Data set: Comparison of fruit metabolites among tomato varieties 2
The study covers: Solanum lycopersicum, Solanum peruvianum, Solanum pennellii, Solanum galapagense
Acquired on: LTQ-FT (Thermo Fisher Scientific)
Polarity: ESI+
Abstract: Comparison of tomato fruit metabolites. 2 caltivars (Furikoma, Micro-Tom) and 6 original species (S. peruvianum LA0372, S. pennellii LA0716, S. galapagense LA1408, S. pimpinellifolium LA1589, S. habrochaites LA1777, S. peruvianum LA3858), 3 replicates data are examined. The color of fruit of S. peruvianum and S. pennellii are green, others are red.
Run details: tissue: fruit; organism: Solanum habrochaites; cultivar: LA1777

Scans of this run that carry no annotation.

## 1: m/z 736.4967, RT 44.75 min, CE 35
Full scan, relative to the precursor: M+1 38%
595.3876(100)

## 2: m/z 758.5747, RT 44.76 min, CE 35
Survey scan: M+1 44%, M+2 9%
502.4128(100)
660.4436(53)
478.1299(50)
496.4359(41)
448.9943(29)
434.8682(25)
520.6870(21)
459.7924(21)
478.8443(18)
479.4829(16)
711.3942(16)
617.2839(10)
503.0289(7)

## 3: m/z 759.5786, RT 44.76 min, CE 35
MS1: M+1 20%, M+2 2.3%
478.4936(100)
496.4079(77)
502.3514(45)
497.2227(37)
443.3221(23)
575.8286(22)
479.3411(21)
503.5073(20)
618.5613(19)
463.3771(13)
617.7114(13)
422.3549(12)
574.9672(11)
739.8982(11)
677.2310(9)
521.3888(9)
416.2252(8)
444.6711(7)
740.7372(6)
525.2641(5)
742.6072(2)

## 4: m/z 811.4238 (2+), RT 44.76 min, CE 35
737.0615(100)
680.2308(44)
736.4313(25)
1165.5142(18)
788.3186(18)
722.9337(17)
680.9816(15)
666.2089(12)
1222.5686(9)
789.0339(9)
793.4980(8)
1164.4852(7)
1066.4418(6)
727.9863(5)
1166.5269(5)
667.0152(5)
737.9477(5)
995.4307(4)
1065.4258(4)
802.1339(4)
671.5377(4)
1221.4250(4)

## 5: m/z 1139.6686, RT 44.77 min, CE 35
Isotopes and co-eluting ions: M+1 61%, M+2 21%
1081.5527(100)
1121.5564(35)
1010.5764(4)
1082.5623(3)
1111.6047(3)
1053.6533(3)
1122.2313(1)
914.4935(1)
879.5875(1)

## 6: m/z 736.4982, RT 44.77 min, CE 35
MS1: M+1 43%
595.3690(100)

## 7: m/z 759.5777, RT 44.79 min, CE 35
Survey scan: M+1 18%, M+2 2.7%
503.5253(100)
479.3301(72)
496.5259(63)
497.4250(60)
502.4958(53)
576.8199(42)
741.2051(41)
605.3948(36)
680.4058(21)
439.1362(20)
618.9323(17)
514.9579(14)
574.2266(10)
279.2743(10)
520.5412(10)
521.1774(8)
591.3204(7)

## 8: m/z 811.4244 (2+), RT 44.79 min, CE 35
736.7875(100)
680.2497(48)
737.4839(35)
788.4651(25)
1165.5087(20)
681.1054(16)
666.4915(14)
722.8030(13)
1164.5000(10)
793.6211(9)
1222.5056(9)
1166.4662(8)
1066.5670(7)
728.0603(7)
802.2214(5)
1223.5443(5)
794.3336(4)
1065.5754(4)
995.3704(3)
665.8865(3)
723.6372(3)
1221.5054(3)

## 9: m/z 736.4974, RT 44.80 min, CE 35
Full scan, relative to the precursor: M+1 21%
595.3640(100)

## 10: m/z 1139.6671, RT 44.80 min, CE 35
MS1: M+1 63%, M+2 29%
1081.5742(100)
1121.5583(37)
1010.5208(4)
1082.5217(3)
1111.5291(3)
1053.5222(3)
914.4578(2)
1122.6504(1)
879.3179(1)

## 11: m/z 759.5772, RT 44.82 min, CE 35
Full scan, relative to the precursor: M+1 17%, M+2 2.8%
497.4854(100)
479.4724(80)
478.2954(78)
502.4029(63)
575.3554(59)
496.3615(58)
503.4979(47)
629.7487(43)
576.4595(32)
495.7178(25)
520.4169(21)
536.3937(13)
324.1947(13)
601.4874(11)
617.0872(11)
301.2402(7)
723.4310(6)
713.2669(5)

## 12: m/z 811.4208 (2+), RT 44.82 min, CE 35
736.7697(100)
680.2174(50)
737.4797(36)
788.5403(23)
1165.5255(19)
722.8516(18)
680.9456(18)
666.1518(16)
1164.5881(12)
728.1592(9)
1222.4900(8)
1066.5703(8)
793.7134(7)
995.5016(6)
794.5124(5)
1166.5178(5)
1065.5002(4)
801.9120(4)
666.8604(3)
308.3376(3)
994.4966(3)
1223.5088(2)

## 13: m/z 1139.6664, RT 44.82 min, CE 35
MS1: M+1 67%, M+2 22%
1081.5414(100)
1121.6101(38)
1010.4004(4)
1082.5675(3)
1111.5481(3)
1053.6187(3)
1122.6675(2)
1077.4987(1)
914.4790(1)

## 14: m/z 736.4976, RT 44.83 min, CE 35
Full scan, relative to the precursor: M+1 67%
595.3680(100)
680.0674(1)

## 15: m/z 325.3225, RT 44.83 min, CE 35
269.2044(100)
268.1424(20)
282.0330(16)
307.2431(9)
308.3385(2)
289.0009(2)
163.1435(2)
297.1896(2)
316.2102(2)
279.1791(2)
211.2115(1)
170.9301(1)
134.9434(1)
129.0198(1)
185.1800(1)
213.2280(1)
168.9782(1)

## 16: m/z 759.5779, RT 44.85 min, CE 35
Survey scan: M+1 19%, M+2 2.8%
497.3865(100)
502.4818(65)
478.2611(45)
408.4926(25)
573.3758(22)
503.5573(22)
576.7059(21)
479.1025(19)
447.4790(15)
631.0515(11)
575.9571(8)
596.3566(7)
520.1538(7)
356.1168(6)
575.2675(5)
574.5654(4)

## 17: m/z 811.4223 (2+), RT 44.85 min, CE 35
736.9588(100)
680.2321(35)
788.4675(18)
1165.5507(13)
666.2180(12)
681.0868(12)
722.8199(9)
793.6866(8)
1222.4617(7)
737.9989(7)
1164.5182(6)
723.4550(5)
1066.4819(5)
802.1205(5)
1166.4480(5)
728.0937(4)
666.9753(4)
671.5599(3)
995.4393(3)
1065.4822(3)
794.5112(2)
308.2938(2)

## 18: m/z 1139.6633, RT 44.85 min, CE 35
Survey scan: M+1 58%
1081.5532(100)
1121.5469(37)
1010.5022(4)
1053.5453(4)
1082.6217(3)
1111.6621(2)
1122.6207(2)
914.3967(2)
879.3990(1)

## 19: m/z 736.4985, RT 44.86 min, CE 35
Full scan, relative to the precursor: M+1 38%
595.3662(100)
680.2142(1)

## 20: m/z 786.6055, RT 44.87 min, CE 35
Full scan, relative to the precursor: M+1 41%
553.5073(100)
645.5389(46)
502.4362(44)
754.2352(25)
613.2125(24)
503.4770(21)
506.4116(18)
554.4212(16)
768.3062(14)
657.7160(10)
478.7603(9)
699.8564(5)
658.4376(5)
728.8326(5)
601.4747(5)
548.0898(5)
675.5591(4)
708.7933(4)
495.4558(3)
575.6911(3)
479.5150(3)
683.1956(3)

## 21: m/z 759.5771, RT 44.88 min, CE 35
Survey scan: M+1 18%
502.4573(100)
496.2397(82)
497.3863(42)
478.3786(28)
575.1871(28)
618.7452(25)
503.3487(20)
505.6878(11)
567.2072(9)
576.4942(5)
520.2005(4)

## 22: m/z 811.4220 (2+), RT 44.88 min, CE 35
736.9301(100)
680.5814(39)
788.5139(17)
679.9599(15)
1165.5247(15)
723.0604(12)
666.2661(10)
728.3758(6)
1066.4946(6)
1164.4812(6)
666.9476(5)
1222.5615(5)
737.9542(5)
802.5546(4)
794.1053(4)
995.4451(4)
1166.4214(4)
1221.5946(3)
793.2574(3)
1065.4221(3)
1223.5793(3)
801.7325(2)

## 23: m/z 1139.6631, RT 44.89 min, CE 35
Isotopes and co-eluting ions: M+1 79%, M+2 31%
1081.5437(100)
1121.5780(39)
1010.4766(4)
1082.5325(4)
1053.5759(3)
1111.5330(3)
1122.6129(2)
914.5428(2)

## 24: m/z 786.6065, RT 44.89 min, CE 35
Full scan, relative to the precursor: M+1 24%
553.6858(100)
502.3289(42)
645.4312(33)
524.4278(17)
754.4018(13)
613.3826(12)
768.8965(12)
711.4418(11)
503.3442(11)
763.2734(11)
506.2270(10)
575.4619(9)
558.3660(8)
548.5152(8)
576.6359(7)
740.7413(6)
759.4313(6)
533.4352(5)
457.3707(4)
743.0406(4)
730.9666(4)
496.3169(4)

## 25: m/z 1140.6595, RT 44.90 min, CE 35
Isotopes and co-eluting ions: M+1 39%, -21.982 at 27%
1082.5601(100)
1081.5764(60)
1122.5527(38)
1121.5782(22)
1011.5293(4)
1010.6124(3)
1112.5596(3)
1054.6295(3)
1111.4611(2)
1083.5175(2)
1053.5782(2)
915.4932(1)
914.5909(1)

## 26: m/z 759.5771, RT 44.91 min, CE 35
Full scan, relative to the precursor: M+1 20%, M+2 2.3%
496.3309(100)
502.2394(70)
497.3137(32)
419.3877(19)
503.5307(15)
478.3631(15)
716.5840(11)
381.3150(10)
574.5865(9)
424.0564(8)
599.2247(7)
319.3668(4)
587.4120(4)
576.7740(3)

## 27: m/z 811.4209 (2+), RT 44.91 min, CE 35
736.7549(100)
680.2620(51)
737.4746(31)
788.5107(22)
1165.5265(20)
681.0275(15)
722.7948(13)
666.2314(12)
793.5253(10)
1222.4031(9)
1066.4817(9)
1164.4790(9)
728.1710(8)
723.4750(5)
995.5139(4)
1166.5554(4)
666.9663(4)
1223.4810(3)
802.1478(3)
1065.4197(3)
794.4467(2)
994.3640(2)

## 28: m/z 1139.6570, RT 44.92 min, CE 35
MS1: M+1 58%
1081.5170(100)
1121.5822(39)
1010.6124(4)
1082.4558(4)
1111.6384(3)
1053.5273(3)
1122.5620(2)
914.4666(1)

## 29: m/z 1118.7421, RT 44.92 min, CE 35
1087.2183(100)
682.6472(82)
693.5680(52)
1091.6086(45)
1059.7001(31)
373.0812(25)
764.5127(21)
1034.1984(20)
1031.8243(17)
314.3914(11)

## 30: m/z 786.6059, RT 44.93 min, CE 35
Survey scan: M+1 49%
553.8289(100)
645.3286(87)
502.3869(73)
754.2927(32)
524.4158(25)
503.4442(24)
768.1158(23)
575.6464(17)
613.2945(17)
600.4709(14)
646.0618(14)
644.5961(12)
506.2656(12)
657.6155(12)
601.5100(11)
548.0707(10)
708.0451(9)
439.4213(9)
347.2516(9)
665.6535(7)
479.2314(6)
688.5670(6)

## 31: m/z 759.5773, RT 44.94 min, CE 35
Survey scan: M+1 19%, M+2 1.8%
502.4082(100)
496.2740(68)
503.5233(40)
497.3459(16)
479.4489(14)
454.9434(11)
576.0055(11)
533.3588(11)
520.0574(9)
486.1308(7)
331.1038(7)
495.5480(6)
395.2932(5)
531.2775(4)
659.5363(4)
617.3211(3)
444.2491(2)

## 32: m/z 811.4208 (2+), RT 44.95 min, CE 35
736.9254(100)
680.2277(47)
788.5469(17)
1165.4844(16)
666.1755(16)
681.0010(13)
722.7723(10)
1164.5111(9)
1222.5065(8)
1066.4343(6)
737.9996(6)
666.8885(5)
793.5422(5)
794.3476(5)
727.7745(4)
1166.5798(4)
995.4309(4)
723.6741(3)
1065.4266(3)
801.8795(3)
1221.4352(2)
456.1652(2)

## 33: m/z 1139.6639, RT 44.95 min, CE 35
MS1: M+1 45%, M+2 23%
1081.5247(100)
1121.5797(41)
1010.4642(5)
1111.5820(4)
1082.6351(3)
1053.5724(3)
914.4399(1)
1122.6445(1)

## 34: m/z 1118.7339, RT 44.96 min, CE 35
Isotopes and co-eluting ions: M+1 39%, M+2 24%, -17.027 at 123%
853.0752(100)
1074.3718(51)
764.2786(27)
962.6074(19)
498.5309(9)
1045.7280(8)
949.7272(8)
576.3945(7)
610.2822(6)

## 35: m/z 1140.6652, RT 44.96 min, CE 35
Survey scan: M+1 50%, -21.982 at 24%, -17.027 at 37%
1082.5378(100)
1081.5154(58)
1122.6088(38)
1121.6183(20)
1011.6152(4)
1112.5602(4)
1054.5725(3)
1083.6631(2)
1010.6595(2)
1053.6384(2)
1111.5770(1)
880.4371(1)
914.6176(1)

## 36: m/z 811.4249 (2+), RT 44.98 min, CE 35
736.9479(100)
680.2419(41)
788.5817(24)
1165.4917(15)
666.4893(13)
680.9592(12)
722.7873(11)
793.6400(10)
1164.4910(7)
1222.5601(6)
1166.4403(6)
1066.5078(5)
728.1109(5)
1065.4673(4)
738.0218(4)
665.7129(4)
723.5060(4)
995.5687(3)
308.3030(3)
1221.5012(3)
1223.5620(3)
801.8669(2)

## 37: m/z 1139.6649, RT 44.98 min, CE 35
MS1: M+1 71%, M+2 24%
1081.5115(100)
1121.5591(36)
1010.4377(4)
1082.5378(3)
1053.4926(3)
1111.7097(3)
1122.5876(1)
914.5127(1)
879.4141(1)

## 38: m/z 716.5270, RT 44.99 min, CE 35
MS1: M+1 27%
575.3809(100)

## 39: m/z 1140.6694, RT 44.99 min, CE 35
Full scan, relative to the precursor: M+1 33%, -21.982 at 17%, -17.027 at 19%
1082.5442(100)
1081.6373(46)
1122.5935(43)
1121.6735(15)
1011.6174(5)
1083.5481(4)
1054.6682(3)
1112.6216(3)
1010.4341(2)
1123.6506(1)
1078.7124(1)
915.5923(1)
1111.5823(1)

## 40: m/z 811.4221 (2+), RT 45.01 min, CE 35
737.0687(100)
680.1976(52)
736.4484(28)
681.0314(21)
788.3309(20)
1165.5486(18)
722.7458(16)
666.1890(15)
793.5792(12)
1066.5088(10)
1164.4741(10)
723.4566(8)
1222.5100(7)
728.0668(7)
1065.4255(6)
1166.4891(6)
789.0611(6)
1221.5178(6)
801.8837(5)
738.0757(5)
666.8170(5)
995.5058(4)

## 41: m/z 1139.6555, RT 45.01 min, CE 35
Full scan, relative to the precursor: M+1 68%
1081.5078(100)
1121.6028(41)
1010.4895(4)
1053.6028(3)
1082.6123(3)
1111.5422(3)
914.5819(1)
1122.6373(1)

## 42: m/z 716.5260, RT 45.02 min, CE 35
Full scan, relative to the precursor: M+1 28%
575.4567(100)

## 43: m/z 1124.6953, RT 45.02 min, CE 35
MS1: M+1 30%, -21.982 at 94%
1066.6497(100)
1065.7837(36)
1106.6354(27)
995.6218(8)
1105.6450(6)
1067.6860(5)
1038.5404(4)
1096.5679(4)
994.5747(4)
899.6025(2)
949.5870(1)
1037.5919(1)
1062.4904(1)
864.4213(1)
1107.7400(1)
882.5836(1)

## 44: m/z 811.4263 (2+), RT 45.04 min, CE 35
736.8517(100)
680.1989(51)
737.5431(27)
788.5500(22)
680.9970(18)
1165.5815(17)
666.3316(15)
722.8395(11)
794.1333(9)
1222.4791(8)
1164.4711(7)
1066.4647(7)
723.4709(5)
1166.5747(5)
793.3320(5)
728.5125(4)
994.4418(4)
1223.5942(4)
1067.4541(3)
1065.3485(3)
1221.5066(3)
727.7812(3)

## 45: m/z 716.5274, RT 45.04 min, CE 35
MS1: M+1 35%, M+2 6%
575.4745(100)

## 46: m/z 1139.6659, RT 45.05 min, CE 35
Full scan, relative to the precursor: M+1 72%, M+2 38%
1081.5173(100)
1121.5498(41)
1082.5022(4)
1010.4728(4)
1053.5504(4)
1111.6812(3)
1122.6345(2)
879.4625(2)
914.6249(1)

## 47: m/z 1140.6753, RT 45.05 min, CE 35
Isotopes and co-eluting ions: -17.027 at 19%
1082.5662(100)
1081.5625(38)
1122.6213(36)
1121.7844(17)
1011.6406(4)
1112.5615(3)
1054.6718(3)
1083.5161(2)
1010.6320(2)
1111.5981(2)
915.4664(1)
1053.6359(1)
880.5741(1)

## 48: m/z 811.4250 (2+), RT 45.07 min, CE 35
736.7234(100)
680.3603(41)
737.4135(37)
722.9393(18)
1165.5112(17)
788.3631(16)
666.5443(16)
680.9986(15)
679.7406(10)
1164.5405(9)
793.8860(8)
1066.4324(8)
1222.5117(7)
789.2100(6)
1221.6377(6)
1166.5889(5)
802.0575(5)
793.2377(5)
665.8459(5)
728.5236(4)
1065.4265(4)
727.7477(4)

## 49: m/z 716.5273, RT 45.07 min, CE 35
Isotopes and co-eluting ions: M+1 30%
575.4267(100)

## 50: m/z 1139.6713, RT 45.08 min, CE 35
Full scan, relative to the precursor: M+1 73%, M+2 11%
1081.5789(100)
1121.5691(41)
1010.4890(4)
1082.6227(4)
1111.5334(3)
1053.5996(3)
1122.6445(2)
914.5321(1)

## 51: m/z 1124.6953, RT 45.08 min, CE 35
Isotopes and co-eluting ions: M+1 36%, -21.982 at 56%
1066.6365(100)
1106.6472(24)
1065.7155(19)
995.5942(6)
1105.8696(5)
1067.5891(4)
1096.6138(4)
1038.6195(4)
864.5660(2)
899.5070(1)
994.6141(1)
1062.6074(1)
1107.7574(1)
949.5298(1)

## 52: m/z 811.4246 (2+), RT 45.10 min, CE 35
736.7812(100)
680.4850(52)
737.4856(45)
788.3754(17)
1165.5227(16)
666.5007(15)
679.8246(12)
793.7215(11)
722.8055(11)
1164.6616(11)
1222.5187(10)
1066.4690(7)
723.4669(7)
788.9988(7)
681.4818(5)
802.1267(5)
728.1038(5)
1166.4662(4)
995.4163(4)
1221.4983(4)
1065.4648(4)
1067.4480(3)

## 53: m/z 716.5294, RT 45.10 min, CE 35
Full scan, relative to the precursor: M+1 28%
575.4660(100)

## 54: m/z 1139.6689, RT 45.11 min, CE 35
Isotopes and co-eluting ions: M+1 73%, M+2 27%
1081.5647(100)
1121.5520(41)
1082.6389(5)
1010.5334(4)
1053.5144(3)
1111.7152(3)
1122.4978(2)
914.5000(2)

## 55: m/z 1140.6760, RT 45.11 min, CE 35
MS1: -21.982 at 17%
1082.6281(100)
1122.6278(47)
1082.0248(44)
1121.9570(7)
1011.4836(6)
1083.6342(4)
1112.5835(4)
1054.4890(4)
1123.5682(2)
915.4431(2)
880.5547(1)

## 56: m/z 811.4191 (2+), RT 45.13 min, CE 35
736.7316(100)
680.5434(52)
737.3823(35)
788.4351(25)
1165.5007(23)
666.4166(22)
722.9888(21)
793.6158(12)
679.8707(12)
1222.5978(10)
1164.5608(9)
1066.4430(8)
727.9743(7)
802.0975(7)
1166.6328(7)
995.5234(6)
1221.5320(6)
738.0489(6)
681.3943(6)
1065.3997(5)
994.5428(5)
1223.4368(4)

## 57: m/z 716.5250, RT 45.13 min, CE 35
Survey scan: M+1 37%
575.4448(100)

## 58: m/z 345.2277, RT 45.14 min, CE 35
279.1540(100)
181.1681(37)
261.2535(18)
327.0079(11)
127.1314(6)
163.1952(5)
183.0683(5)
109.1480(3)
145.1145(3)
99.1083(3)
308.8658(3)
165.1733(3)

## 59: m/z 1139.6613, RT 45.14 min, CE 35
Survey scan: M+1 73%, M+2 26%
1081.4901(100)
1121.5784(37)
1082.6368(6)
1010.5590(4)
1053.5574(3)
1111.6079(2)
1122.6101(2)
914.5908(1)

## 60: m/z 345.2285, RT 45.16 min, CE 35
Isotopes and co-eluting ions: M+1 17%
279.1216(100)
181.0952(35)
261.1660(16)
327.1317(12)
127.1118(8)
309.0782(6)
109.1077(5)
163.1232(5)
99.1329(4)
183.1360(3)
145.1021(3)
165.1586(3)

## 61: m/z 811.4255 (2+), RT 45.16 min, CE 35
736.9168(100)
680.2258(37)
1165.5458(15)
788.5010(15)
681.0173(14)
722.8545(10)
793.6259(9)
666.1508(8)
1164.5835(7)
1222.5132(7)
1166.5349(5)
1066.4878(5)
666.9407(5)
737.8736(4)
728.4247(3)
994.3899(3)
1065.4082(3)
723.5366(3)
727.7629(2)
1223.5315(2)
802.5068(2)
801.8614(2)

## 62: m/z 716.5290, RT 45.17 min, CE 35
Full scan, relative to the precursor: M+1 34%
575.4013(100)

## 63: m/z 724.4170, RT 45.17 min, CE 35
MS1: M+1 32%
345.1205(100)
706.1625(16)
279.2050(10)
707.3872(5)
257.1214(4)
380.1230(2)
326.9490(1)
291.2834(1)
308.7827(1)
618.3498(1)
